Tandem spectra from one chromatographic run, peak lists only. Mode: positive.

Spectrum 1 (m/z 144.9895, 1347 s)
peak(144.9922, 100) peak(84.9588, 64) peak(88.9315, 27) peak(99.0426, 16) peak(116.9085, 15) peak(81.9565, 15) peak(126.9890, 14) peak(98.9835, 11) peak(113.0086, 11) peak(109.0219, 10)

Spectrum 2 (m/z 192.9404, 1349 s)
peak(192.9414, 100) peak(146.9355, 53) peak(175.0267, 20) peak(174.9825, 19) peak(160.9798, 19) peak(128.9636, 17) peak(178.9224, 17) peak(161.0161, 15) peak(84.9568, 13) peak(146.9720, 9)

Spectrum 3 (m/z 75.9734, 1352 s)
peak(56.9913, 100) peak(59.0696, 59) peak(75.9698, 17)

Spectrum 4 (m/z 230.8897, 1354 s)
peak(182.9342, 100) peak(84.9592, 81) peak(180.9740, 55) peak(156.8899, 55) peak(212.9485, 48) peak(150.9626, 25) peak(164.9025, 24) peak(166.9565, 15) peak(184.9006, 13) peak(139.0231, 13)

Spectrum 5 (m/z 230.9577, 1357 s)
peak(230.9558, 100) peak(212.9429, 87) peak(198.9867, 57) peak(194.9331, 40) peak(212.9977, 31) peak(212.9673, 26) peak(180.9756, 22) peak(198.9246, 15) peak(84.9584, 12) peak(199.9418, 12)

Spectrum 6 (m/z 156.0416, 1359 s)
peak(89.9664, 100) peak(96.9964, 96) peak(119.9530, 87) peak(156.0448, 86) peak(95.9611, 69) peak(96.9575, 68) peak(138.9639, 63) peak(96.0118, 52) peak(112.0493, 42) peak(92.9937, 40)

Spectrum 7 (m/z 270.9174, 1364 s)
peak(270.9185, 100) peak(252.8996, 27) peak(247.9316, 16) peak(252.9428, 16) peak(234.9444, 16) peak(254.9220, 13) peak(253.0015, 11) peak(208.9062, 8) peak(261.9084, 7) peak(224.9358, 4)

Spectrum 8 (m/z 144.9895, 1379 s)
peak(84.9598, 100) peak(98.9855, 31) peak(108.9414, 19) peak(71.0483, 17) peak(94.9615, 16) peak(82.9408, 14) peak(100.9331, 13) peak(68.9410, 13) peak(98.9334, 12) peak(72.9364, 11)

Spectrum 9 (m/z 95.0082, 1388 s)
peak(95.0083, 100) peak(75.0009, 13) peak(76.9987, 10) peak(62.9796, 10) peak(92.9924, 4) peak(63.0113, 1)

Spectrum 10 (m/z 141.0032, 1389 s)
peak(95.0080, 100) peak(108.9744, 41) peak(122.9493, 37) peak(104.9972, 29) peak(97.0807, 28) peak(76.9985, 25) peak(84.9576, 15) peak(54.0025, 14) peak(60.9354, 14) peak(98.9534, 11)

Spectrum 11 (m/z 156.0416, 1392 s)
peak(156.0425, 100) peak(137.9433, 11) peak(84.9593, 8) peak(146.9145, 6) peak(96.9938, 6) peak(141.9344, 6) peak(124.0053, 6) peak(137.9766, 6) peak(146.9652, 5) peak(128.9597, 4)

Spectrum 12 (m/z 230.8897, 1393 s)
peak(230.8897, 100) peak(198.9844, 65) peak(212.9460, 44) peak(180.9718, 29) peak(180.9826, 24) peak(194.9348, 24) peak(212.9669, 21) peak(198.9365, 18) peak(84.9602, 14) peak(212.9979, 13)

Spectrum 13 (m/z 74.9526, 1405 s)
peak(74.9490, 100) peak(65.9878, 87) peak(63.0034, 76) peak(56.9627, 62) peak(60.9839, 45) peak(57.3015, 35) peak(66.0852, 28) peak(68.7566, 14)

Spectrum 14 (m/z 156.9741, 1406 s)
peak(120.9540, 100) peak(138.9643, 80) peak(82.9856, 51) peak(88.9513, 37) peak(124.9351, 28) peak(70.9622, 27) peak(56.9396, 25) peak(84.9953, 23) peak(95.0306, 22) peak(113.0550, 22)

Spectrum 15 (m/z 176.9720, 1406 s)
peak(130.9645, 100) peak(84.9591, 73) peak(176.9754, 60) peak(158.9693, 44) peak(144.9920, 15) peak(156.9709, 11) peak(104.9625, 10) peak(130.9040, 9) peak(141.0198, 9) peak(148.9590, 8)

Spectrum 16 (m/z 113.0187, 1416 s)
peak(95.0081, 100) peak(113.0187, 77) peak(84.9595, 63) peak(68.9809, 13) peak(56.9423, 6) peak(82.9382, 6) peak(57.0677, 4) peak(98.9728, 3) peak(89.9550, 3) peak(62.9811, 2)

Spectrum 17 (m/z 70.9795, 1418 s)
peak(70.9798, 100) peak(56.9629, 33) peak(53.0382, 29)

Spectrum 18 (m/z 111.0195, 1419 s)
peak(75.0017, 100) peak(60.9865, 40) peak(93.0127, 33) peak(90.9969, 14) peak(62.9888, 12) peak(92.9998, 12) peak(92.9485, 6) peak(78.9852, 5) peak(63.0019, 4) peak(67.0152, 3)

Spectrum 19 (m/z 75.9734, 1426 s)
peak(59.0731, 100) peak(59.0057, 73) peak(59.0963, 9) peak(59.0322, 3)

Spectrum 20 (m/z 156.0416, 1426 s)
peak(112.0504, 100) peak(156.0398, 83) peak(138.9651, 63) peak(119.9504, 59) peak(95.9613, 41) peak(124.9646, 38) peak(96.0116, 30) peak(106.9567, 30) peak(109.9766, 26) peak(84.9589, 25)

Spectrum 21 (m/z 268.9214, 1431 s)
peak(232.9499, 100) peak(84.9604, 59) peak(250.9118, 57) peak(153.9341, 41) peak(214.9431, 38) peak(88.9771, 36) peak(122.9507, 28) peak(222.8895, 27) peak(232.9092, 24) peak(144.9204, 18)

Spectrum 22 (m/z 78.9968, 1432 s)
peak(78.9969, 100) peak(60.9855, 18) peak(76.9952, 1)

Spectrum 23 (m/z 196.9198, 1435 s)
peak(146.9587, 100) peak(178.9093, 79) peak(68.9812, 29) peak(150.9113, 23) peak(178.9547, 19) peak(152.9525, 19) peak(106.9809, 15) peak(134.9164, 14) peak(150.9475, 14) peak(134.9445, 14)

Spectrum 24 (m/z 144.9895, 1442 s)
peak(144.9896, 100) peak(84.9572, 18) peak(101.0073, 16) peak(82.9386, 16) peak(116.9601, 14) peak(99.0399, 13) peak(98.9833, 11) peak(88.9516, 11) peak(116.9464, 10) peak(127.0393, 10)

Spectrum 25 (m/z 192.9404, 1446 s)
peak(84.9589, 100) peak(100.9297, 27) peak(118.9422, 24) peak(156.9731, 15) peak(157.9608, 12) peak(128.9653, 11) peak(74.9510, 9) peak(119.0063, 9) peak(174.9695, 9) peak(148.9487, 9)

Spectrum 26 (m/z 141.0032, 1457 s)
peak(95.0078, 100) peak(122.9491, 48) peak(76.9969, 42) peak(75.0013, 38) peak(92.9932, 38) peak(123.0065, 32) peak(94.9593, 20) peak(108.9750, 16) peak(64.9354, 16) peak(55.9446, 16)

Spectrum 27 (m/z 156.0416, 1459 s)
peak(138.9632, 100) peak(78.9832, 83) peak(84.9589, 65) peak(120.9528, 53) peak(108.9737, 36) peak(118.9658, 29) peak(111.0688, 26) peak(58.8961, 23) peak(82.1143, 13) peak(96.9370, 11)

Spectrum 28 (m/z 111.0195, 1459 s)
peak(75.0018, 100) peak(93.0128, 36) peak(60.9863, 28) peak(78.9839, 10) peak(62.9888, 10) peak(92.9996, 9) peak(63.0007, 6) peak(92.9489, 4) peak(67.0162, 3) peak(83.0081, 2)

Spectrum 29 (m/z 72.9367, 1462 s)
peak(58.9694, 100) peak(72.9366, 90) peak(63.0001, 26) peak(60.9868, 25) peak(56.9636, 24) peak(55.0147, 16) peak(55.0526, 15) peak(55.9350, 6) peak(58.9994, 3)

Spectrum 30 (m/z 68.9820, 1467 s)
peak(56.9635, 100) peak(66.9836, 56)

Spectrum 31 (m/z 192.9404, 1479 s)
peak(84.9596, 100) peak(100.9315, 34) peak(174.9664, 23) peak(118.9407, 12) peak(175.0479, 11) peak(169.9156, 11) peak(146.9369, 11) peak(72.0787, 10) peak(74.9527, 10) peak(58.9608, 10)

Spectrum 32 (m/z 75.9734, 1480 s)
peak(67.9725, 100) peak(59.0723, 99) peak(59.0893, 14) peak(59.1044, 6)

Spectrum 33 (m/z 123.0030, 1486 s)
peak(123.0030, 100) peak(95.0069, 34) peak(104.9715, 28) peak(86.9627, 28) peak(86.9906, 16) peak(84.9601, 14) peak(104.9895, 12) peak(90.9037, 10) peak(90.9750, 10) peak(105.0106, 9)

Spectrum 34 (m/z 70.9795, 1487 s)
peak(70.9787, 100) peak(53.0371, 38)

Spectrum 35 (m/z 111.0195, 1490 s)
peak(93.0125, 100) peak(111.0223, 60) peak(92.9478, 3) peak(75.0023, 3) peak(88.0196, 2)

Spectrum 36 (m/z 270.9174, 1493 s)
peak(270.9161, 100) peak(264.1808, 29) peak(261.8707, 28) peak(253.0897, 21) peak(252.9519, 15) peak(61.0398, 14) peak(252.9059, 13) peak(224.9464, 8) peak(247.9225, 6) peak(56.0824, 6)

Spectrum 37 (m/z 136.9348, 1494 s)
peak(118.9417, 100) peak(136.9313, 49) peak(119.0159, 21) peak(80.9452, 18) peak(101.0084, 15) peak(74.9505, 11) peak(108.9878, 11) peak(60.9841, 8) peak(100.9319, 7) peak(86.9552, 7)

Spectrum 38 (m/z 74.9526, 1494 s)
peak(63.0008, 100) peak(51.4878, 58) peak(61.4668, 49) peak(51.5014, 9) peak(56.9627, 8) peak(63.0304, 3)

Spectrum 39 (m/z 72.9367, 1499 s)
peak(72.9374, 100) peak(55.0540, 77) peak(55.9340, 43) peak(58.9687, 36) peak(56.9643, 18) peak(55.0178, 11) peak(55.3688, 10) peak(55.0822, 4) peak(61.1658, 3)

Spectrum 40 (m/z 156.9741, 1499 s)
peak(156.9743, 100) peak(138.9599, 24) peak(100.9316, 20) peak(142.9473, 15) peak(120.9400, 10) peak(128.9853, 7) peak(147.9740, 5) peak(139.0085, 5) peak(128.9375, 2) peak(124.9554, 2)

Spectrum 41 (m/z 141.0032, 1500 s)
peak(95.0085, 100) peak(75.0018, 36) peak(108.9750, 31) peak(92.9929, 31) peak(78.9827, 26) peak(77.0023, 23) peak(94.9584, 20) peak(122.9489, 18) peak(80.9935, 17) peak(122.9653, 16)

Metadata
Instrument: 6545 Q-TOF LC/MS
Study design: Bronchoalveolar lavage fluid from mice with or without induced acute respiratory distress syndrome was analysed by untargeted metabolomics. ARDS mice were treated with engineered extracellular vesicles carrying IL-10 or IL-4, and compared with sham-treated and LPS-only mice and with healthy controls.
This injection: run type: blank
Project: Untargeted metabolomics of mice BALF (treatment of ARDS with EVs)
